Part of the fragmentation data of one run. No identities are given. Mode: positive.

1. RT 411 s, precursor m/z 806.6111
strong (>30%): 184.0725 786.5967
medium (5-30%): 502.3292 503.3383 787.5919 788.6161
weak (<5%): 185.0782 443.2480 506.3478 651.5518 664.4358 665.5513 789.6310 803.9668

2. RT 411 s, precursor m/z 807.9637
strong (>30%): 184.0729 786.5984 787.6017
weak (<5%): 185.0760 788.6121

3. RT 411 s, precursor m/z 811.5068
strong (>30%): 184.0732
medium (5-30%): 185.0761
weak (<5%): 86.0975 124.9998 524.3701 808.9966

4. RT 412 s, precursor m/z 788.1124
strong (>30%): 184.0724
medium (5-30%): 124.9998 185.0755 785.0701
weak (<5%): 86.0975 525.3735 786.6050

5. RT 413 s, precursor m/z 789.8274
strong (>30%): 184.0727 185.0757 186.0769
medium (5-30%): 787.0705
weak (<5%): 124.9989 187.0794

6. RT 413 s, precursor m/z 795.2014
strong (>30%): 786.5969
medium (5-30%): 184.0722
weak (<5%): 653.5446 787.6027

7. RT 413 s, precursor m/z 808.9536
strong (>30%): 184.0729 786.5986 787.5990 788.6025 789.6035
medium (5-30%): 185.0755 603.5293 625.5114 749.5024
weak (<5%): 124.9986 146.9813 186.0764 805.9686 806.0306

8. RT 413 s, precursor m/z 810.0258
strong (>30%): 184.0730
weak (<5%): 86.0967 124.9996 626.5193 750.5157 791.6411 807.0720

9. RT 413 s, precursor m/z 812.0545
strong (>30%): 184.0728
medium (5-30%): 124.9996 185.0758 808.9968
weak (<5%): 86.0977 524.3706 525.3707

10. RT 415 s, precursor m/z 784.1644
strong (>30%): 184.0731
medium (5-30%): 185.0765
weak (<5%): 86.0978 125.0003 765.6224 781.0670

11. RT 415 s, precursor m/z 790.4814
strong (>30%): 184.0727 185.0767 775.6030 786.5965 787.6012
medium (5-30%): 186.0777 605.5505 774.6051 776.6024 788.6058
weak (<5%): 124.9999 187.0807

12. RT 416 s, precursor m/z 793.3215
strong (>30%): 651.5320 652.5353 782.5898 786.6024
medium (5-30%): 184.0722 758.5687
weak (<5%): 341.3070 354.2750 758.5947 760.5715 774.5992 787.5840 787.6001 788.6128

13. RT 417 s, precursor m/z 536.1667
strong (>30%): 281.0502 415.0334 503.1063 536.1673
medium (5-30%): 147.0641 149.0428 225.0435 299.0613 326.9680 341.0136 519.1381
weak (<5%): 221.0879 324.9799 344.9710

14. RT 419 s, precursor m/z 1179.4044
strong (>30%): 786.5968
medium (5-30%): 184.0723 787.5920 788.6036 794.6002
weak (<5%): 744.5966 760.5558 760.5895 762.5796 774.5921 775.6063 784.1052 812.6101 814.6374

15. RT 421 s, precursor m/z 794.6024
strong (>30%): 653.5486 794.5988
medium (5-30%): 184.0730
weak (<5%): 554.3585

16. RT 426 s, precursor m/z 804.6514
strong (>30%): 746.6050
medium (5-30%): 184.0735 663.5593 796.6308 804.6533
weak (<5%): 185.0710 385.2812 464.3493 506.3486 621.4909 774.5930 794.6039 795.5811 795.6306

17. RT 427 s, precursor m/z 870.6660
strong (>30%): 812.6145
medium (5-30%): 184.0732 870.6657

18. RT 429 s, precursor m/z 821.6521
strong (>30%): 184.0730 763.6012
medium (5-30%): 185.0762 762.5923 812.6143 813.6190
weak (<5%): 818.9896

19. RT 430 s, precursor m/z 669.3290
strong (>30%): 264.2665 295.2928 493.3578
medium (5-30%): 360.7267

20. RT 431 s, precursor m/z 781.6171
strong (>30%): 781.6136
medium (5-30%): 598.5518 722.5417
weak (<5%): 184.0722 492.3463 640.5773 722.4863 759.6401 779.1052

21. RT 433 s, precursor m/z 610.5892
strong (>30%): 312.2617 575.4899 610.5841
medium (5-30%): 59.0618 311.2667 313.2585 338.2788 339.2883 592.5064
weak (<5%): 59.0702 73.0471 593.5031

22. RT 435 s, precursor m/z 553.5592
strong (>30%): 264.2684 265.2722 535.5266
medium (5-30%): 282.2791 283.2803 517.5167
weak (<5%): 252.2666 253.2732 265.3063 505.5145 534.5200

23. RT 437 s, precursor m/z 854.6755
strong (>30%): 796.6195
medium (5-30%): 184.0732 794.6202 811.6634 854.6663

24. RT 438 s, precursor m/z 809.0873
strong (>30%): 184.0724 579.5315 625.5692 749.5687 788.6123 789.6207
medium (5-30%): 580.5276 721.5470 748.5759 749.5363 809.0874
weak (<5%): 327.2912 504.3555 585.5819

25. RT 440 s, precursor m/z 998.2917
strong (>30%): 998.2889
medium (5-30%): 281.0503 355.0692 371.0980 429.0862 445.1208 503.1016 963.2375
weak (<5%): 297.0892 341.0197 415.0366 429.1233 519.1348 838.6242

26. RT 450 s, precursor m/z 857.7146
strong (>30%): 799.6625
medium (5-30%): 184.0730
weak (<5%): 738.5859 770.5917 774.5341 796.6342 797.6240 797.6467 797.6862

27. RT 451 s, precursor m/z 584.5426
strong (>30%): 549.4868
medium (5-30%): 285.2417 311.2580 313.2734 339.2886
weak (<5%): 567.4963

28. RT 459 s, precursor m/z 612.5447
strong (>30%): 355.0674 356.0686 357.0666 577.5066 612.5466
medium (5-30%): 221.0846 266.9963 268.9955 281.0489 313.2714 314.2740 338.2770 402.9817 576.5101

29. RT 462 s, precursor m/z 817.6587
strong (>30%): 184.0715 185.0758
medium (5-30%): 186.0763 187.0854 795.6696 813.6470 813.7110
weak (<5%): 815.0918

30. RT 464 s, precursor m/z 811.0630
strong (>30%): 627.5865 751.5765
medium (5-30%): 184.0731 626.5867 750.5745

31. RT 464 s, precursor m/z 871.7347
strong (>30%): 813.6810
medium (5-30%): 184.0724 871.7330
weak (<5%): 811.6531

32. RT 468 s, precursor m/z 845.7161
strong (>30%): 787.6656
medium (5-30%): 184.0728 845.7191
weak (<5%): 758.5698 769.6559

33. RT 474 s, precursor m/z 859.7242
strong (>30%): 801.6786
medium (5-30%): 184.0726 859.7323
weak (<5%): 799.5567

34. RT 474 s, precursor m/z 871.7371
strong (>30%): 813.6805
medium (5-30%): 184.0728 871.7341
weak (<5%): 811.6577

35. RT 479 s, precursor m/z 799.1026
strong (>30%): 184.0734 391.2868
medium (5-30%): 113.1365 149.0214 167.0367 604.6055 618.6237 657.5823 763.6177 766.6628 799.0973
weak (<5%): 264.2722 636.6170

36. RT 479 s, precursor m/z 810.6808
strong (>30%): 184.0730 630.6176 792.6684
medium (5-30%): 264.2679 612.6057 648.6296
weak (<5%): 262.2531 282.2797 614.6182 626.5903 669.5912 751.5189 751.5729

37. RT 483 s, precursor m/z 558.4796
strong (>30%): 369.3520
medium (5-30%): 163.1471 243.2039 369.3760
weak (<5%): 81.0718 83.0965 135.1111 135.1193

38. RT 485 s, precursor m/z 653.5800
strong (>30%): 59.0628 653.5746
medium (5-30%): 339.2879 603.5401
weak (<5%): 265.2436 603.5040 603.5201

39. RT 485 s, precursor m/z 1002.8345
strong (>30%): 391.2827 577.5164 612.5530
medium (5-30%): 149.0237 261.1506 279.1576 313.2728 339.2907 408.3116 595.5189 1002.8392
weak (<5%): 113.1320 167.0343 644.5108

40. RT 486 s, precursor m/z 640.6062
strong (>30%): 340.2928 341.2958 605.5401
medium (5-30%): 339.2885 604.5358 623.5491
weak (<5%): 266.2546 603.5333

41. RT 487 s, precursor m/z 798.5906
strong (>30%): 391.2835 618.6155 780.6691
medium (5-30%): 149.0241 264.2693 600.6043 636.6261
weak (<5%): 167.0349 184.0730 252.2735 261.1483 279.1573 282.2833 739.5610

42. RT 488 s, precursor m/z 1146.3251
strong (>30%): 1146.3281
medium (5-30%): 355.0693 371.1035 429.0888 445.1181 835.1770 835.6742 1111.2991
weak (<5%): 281.0481 341.0190 500.4440 503.1080 836.1661 1111.2581

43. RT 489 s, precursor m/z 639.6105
strong (>30%): 604.5367
medium (5-30%): 339.2894 340.2925
weak (<5%): 265.2518 337.2751 338.2733 341.3057 342.3068 603.5320 622.5476

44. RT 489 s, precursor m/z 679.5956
strong (>30%): 59.0629 679.5996
weak (<5%): 369.3534 581.5516 677.4631

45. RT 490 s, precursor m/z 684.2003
strong (>30%): 429.0893 684.2021
medium (5-30%): 341.0171 355.0693 359.0297
weak (<5%): 147.0647 149.0458 207.0294 221.0837 266.9953 281.0522 400.9842 475.0095 489.0568

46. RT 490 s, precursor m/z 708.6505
strong (>30%): 88.1123 708.6573
medium (5-30%): 280.1595 336.1901 427.3279 663.4615 691.5627

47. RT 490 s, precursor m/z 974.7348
strong (>30%): 632.6328 914.6651 956.7391 974.7467
medium (5-30%): 264.2711 614.6295 650.6479 914.7136
weak (<5%): 282.2872 354.2361 812.6823 913.6699 956.6666 956.8193

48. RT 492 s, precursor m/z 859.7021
strong (>30%): 184.0723 385.2768 386.2769 474.3709 801.6807 815.7068 859.6904
medium (5-30%): 475.3683 718.6043 758.5511 801.6559 804.6000 815.6822 838.6837

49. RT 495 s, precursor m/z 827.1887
strong (>30%): 184.0736 778.6060 815.6968 816.6999 827.1889
medium (5-30%): 654.6205 655.6115 779.6060
weak (<5%): 125.0010 264.2704 614.6180 615.6334 655.6364 797.6539

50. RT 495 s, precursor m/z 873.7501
strong (>30%): 815.6983
medium (5-30%): 184.0733 873.7512

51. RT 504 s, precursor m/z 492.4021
strong (>30%): 102.1286 363.1734 475.2950
medium (5-30%): 251.0471 307.1104 419.2335 492.4032
weak (<5%): 60.0850 307.0962 383.0255 475.3255

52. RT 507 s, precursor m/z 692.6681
strong (>30%): 692.6677
medium (5-30%): 59.0635
weak (<5%): 369.3693 390.3118 391.2744 429.3842 577.5168 606.5976 616.6025 674.6241 674.6425 675.5262 675.5665 677.5231

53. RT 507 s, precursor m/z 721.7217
strong (>30%): 264.2662 580.5382 604.5990 622.6186 661.5080 721.7218
medium (5-30%): 88.1150 282.2811 321.2090 391.2858 405.3152 616.5955 622.5925 630.6205

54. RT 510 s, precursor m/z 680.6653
strong (>30%): 663.4506 680.6656
medium (5-30%): 59.0626 495.2627 551.3239 604.5958 607.3905
weak (<5%): 264.2679 369.3536 381.2986 383.3125 439.2068 586.5942 662.6569

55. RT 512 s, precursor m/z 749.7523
strong (>30%): 102.1293 264.2724 448.3543
medium (5-30%): 60.0833 342.0957 404.3199 430.3562 431.3332 630.6172 632.6144 689.5823 714.5444
weak (<5%): 100.1085 184.0868

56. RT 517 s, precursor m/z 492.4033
strong (>30%): 102.1285
medium (5-30%): 251.0526 307.1101 363.1699 419.2329 475.2976 475.3215 492.3989
weak (<5%): 88.1152 252.9607

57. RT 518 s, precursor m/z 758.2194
strong (>30%): 758.2197
medium (5-30%): 281.0520 341.0176 355.0699 415.0372 429.0903 503.1093
weak (<5%): 147.0658 207.0326 221.0835 295.1024 299.0623 326.9632 359.0300

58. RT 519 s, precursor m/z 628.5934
strong (>30%): 593.5533 628.5976
medium (5-30%): 327.2883 341.3029 355.3155 467.4082
weak (<5%): 223.0700 340.3557 355.0635 371.0988 411.3479 439.3868 588.6003 606.6207

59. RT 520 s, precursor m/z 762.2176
strong (>30%): 762.2158
medium (5-30%): 184.0731 221.0829 282.0531 282.0734 283.0510 301.0645 357.0697 419.0182 431.0822 433.1029 505.1070 506.1126
weak (<5%): 185.0732

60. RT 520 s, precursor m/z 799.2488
strong (>30%): 149.0228 391.2834
medium (5-30%): 59.0636 167.0327 525.3881
weak (<5%): 279.1666

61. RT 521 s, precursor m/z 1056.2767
strong (>30%): 1056.2740
medium (5-30%): 355.0730 371.0997 429.0822 445.1151
weak (<5%): 266.9945 281.0480 281.0750 297.0772 297.1030 359.0208 415.0319 519.1375 723.6533

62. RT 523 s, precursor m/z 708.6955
strong (>30%): 708.6917
medium (5-30%): 59.0629 88.1132 387.3523 548.5111 593.5220 593.5642 607.3932 645.6291 649.5562 663.4524 690.5690 690.6580
weak (<5%): 691.4872

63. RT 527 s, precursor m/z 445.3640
strong (>30%): 445.3701
medium (5-30%): 95.0901 417.3738 428.3848
weak (<5%): 81.0691

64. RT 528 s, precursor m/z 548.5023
strong (>30%): 149.0615 167.0714 419.3524 468.3866 475.4068 531.4460 548.4960
medium (5-30%): 107.0509 219.1838 451.3559 531.3972 531.4118
weak (<5%): 531.4866

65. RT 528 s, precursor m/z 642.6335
strong (>30%): 341.3067 607.5662 642.6323
weak (<5%): 109.0976 252.2283 355.2816 594.6098 607.6020 624.6307 625.5519 625.5845

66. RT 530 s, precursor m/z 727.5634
strong (>30%): 727.5576
medium (5-30%): 669.6307
weak (<5%): 88.1095 335.2238 336.2272 337.1160 359.2211 369.3483 391.2961 664.5571 686.4476 703.5699

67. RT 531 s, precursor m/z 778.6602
strong (>30%): 743.6251 778.6554
medium (5-30%): 221.0516 237.0381 473.3326 489.3267 491.3387 725.6021 743.6542 761.6285
weak (<5%): 461.3040 479.2946 647.5529 761.6752

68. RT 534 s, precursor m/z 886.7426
strong (>30%): 851.7014 886.7407
medium (5-30%): 259.2041 571.4662 573.4825 575.5041 587.4401 589.4857 595.4763 826.5077 869.7269
weak (<5%): 243.2152 261.1060 848.9804

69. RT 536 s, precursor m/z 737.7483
strong (>30%): 88.1134 737.7480
medium (5-30%): 264.2679 632.6312 650.6402
weak (<5%): 282.2782 368.3930 579.5348 602.6124 614.6226 633.6308 702.5805 720.5377 720.5757

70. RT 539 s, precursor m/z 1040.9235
strong (>30%): 632.6316 650.6426
medium (5-30%): 264.2681 614.6207
weak (<5%): 282.2767 602.6210 731.4963 1040.9089

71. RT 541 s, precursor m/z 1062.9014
strong (>30%): 672.6249 1062.8950
medium (5-30%): 413.2682 638.5510 1045.8336
weak (<5%): 184.0728 308.3004 309.2960 310.3106 311.3144 639.5453 640.5771 666.6096 1045.7960

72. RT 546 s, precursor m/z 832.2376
strong (>30%): 832.2398
medium (5-30%): 281.0508 355.0701 429.0896
weak (<5%): 184.0735 207.0312 221.0840 299.0620 341.0200 400.9867 415.0370 503.1097 565.4221 600.4943

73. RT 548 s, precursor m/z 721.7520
strong (>30%): 88.1134 451.2210 580.5325 622.6234 634.6473 653.6670 686.5911 704.6127 721.7478
medium (5-30%): 59.0625 184.0696 313.1456 606.5693 658.6470

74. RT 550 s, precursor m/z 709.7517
strong (>30%): 88.1135 646.6464 664.6559 709.7512
medium (5-30%): 177.0862 264.2687 340.3053 410.3735 429.3701 622.6382 622.6581 628.6274 674.6174
weak (<5%): 282.2802

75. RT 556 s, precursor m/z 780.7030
strong (>30%): 184.0739 577.5154 597.4786 721.4796 745.6219
medium (5-30%): 88.1141 239.0479 493.3433 549.4938 575.5040 762.6404 763.5952 763.6279 778.0559

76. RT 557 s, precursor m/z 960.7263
strong (>30%): 570.5213 960.7278
medium (5-30%): 165.0896 429.3723
weak (<5%): 142.1566 205.1272 553.5026 570.5590 577.5199 603.5286 652.4900 704.5589 900.4477 957.6109

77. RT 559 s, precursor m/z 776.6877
strong (>30%): 88.1126 574.4840 716.4552 716.4852 758.5496 758.5818
medium (5-30%): 184.0706 392.2948 460.3907 464.2134 478.3884 503.4005 758.6534 759.5906

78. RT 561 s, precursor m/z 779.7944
strong (>30%): 744.6215
medium (5-30%): 102.1278 221.0439 237.0413 473.3382 474.3311 491.3419 492.3316 492.3549 726.6143 732.5906 738.5987 762.6321 779.8058

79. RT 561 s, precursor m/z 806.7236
strong (>30%): 184.0739 495.4380 575.5002 577.5147
medium (5-30%): 88.1131 415.2196 533.4141 603.5351 747.4800 789.6508
weak (<5%): 519.4280 521.4719 549.4808 623.5136

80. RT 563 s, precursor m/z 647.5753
strong (>30%): 647.5686
medium (5-30%): 279.2306 369.3536
weak (<5%): 95.0878 151.1499 257.1019 279.2584 287.2727 303.2281 327.2915 341.2439 359.2960 367.3349 371.2981

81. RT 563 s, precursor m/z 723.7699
strong (>30%): 59.0633 88.1131 723.7659
medium (5-30%): 608.5538 618.6536 626.5259 636.6615 636.6967 642.6328 660.6542 670.7508 688.6032 688.6276 688.6641

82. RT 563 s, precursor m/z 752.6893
strong (>30%): 88.1132
medium (5-30%): 88.0745 89.1201 361.2880 371.3579 392.3043
weak (<5%): 59.0625 361.2746 470.4066

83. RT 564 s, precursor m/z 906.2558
strong (>30%): 906.2584
medium (5-30%): 341.0172 355.0689 429.0885
weak (<5%): 221.0855 281.0506 295.1018 299.0658 400.9917 415.0331 503.0958 577.1245 889.2367 903.3556

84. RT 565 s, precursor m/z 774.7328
strong (>30%): 88.1123 184.0743 756.5587 756.7151
medium (5-30%): 264.2681 563.5018 573.4816 633.5194 756.7611 772.1007
weak (<5%): 453.3990 491.4257 500.4893 772.2086

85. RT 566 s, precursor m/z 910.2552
strong (>30%): 600.5040 910.2587
medium (5-30%): 578.5200 597.4830 598.4879 598.5199 599.5086 602.5223 612.4666 892.6917 892.7216
weak (<5%): 357.0697 610.4625 892.6727

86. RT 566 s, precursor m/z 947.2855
strong (>30%): 947.2861
medium (5-30%): 59.0623 664.5138
weak (<5%): 59.0719 74.1011 88.1142 102.1279 664.4821 928.8494

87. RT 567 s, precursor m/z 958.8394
strong (>30%): 958.8371
medium (5-30%): 88.1136 647.5052
weak (<5%): 613.4859 623.5054 649.5170 851.5219 871.7673 907.7983 923.7160 923.7648 941.6877 941.7310 941.7906

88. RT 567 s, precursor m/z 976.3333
strong (>30%): 429.3772 584.5443 585.5403 976.3458
medium (5-30%): 59.0627 88.1134 156.1754 165.0892 584.5229 585.5604

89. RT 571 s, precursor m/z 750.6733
strong (>30%): 750.6731
medium (5-30%): 88.1133
weak (<5%): 451.3761 477.3969 493.4209 505.4246 549.4865 575.5057 748.2571

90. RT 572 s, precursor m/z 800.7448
strong (>30%): 184.0730 264.2676 392.2886 520.5086 782.7371
medium (5-30%): 149.0222 262.2546 372.3534 391.2809 502.4833 518.4907 544.5056 782.5406 782.5760

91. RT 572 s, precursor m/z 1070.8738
strong (>30%): 295.2277 369.3524 663.5770 1070.8813
medium (5-30%): 277.2168 391.2906 663.4552 1010.6052
weak (<5%): 135.1115 243.2081 680.5704 680.5999 904.7223 993.7058

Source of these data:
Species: Homo sapiens
Material: plasma
Clinical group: metabolic syndrome
Time: visit 1
Title: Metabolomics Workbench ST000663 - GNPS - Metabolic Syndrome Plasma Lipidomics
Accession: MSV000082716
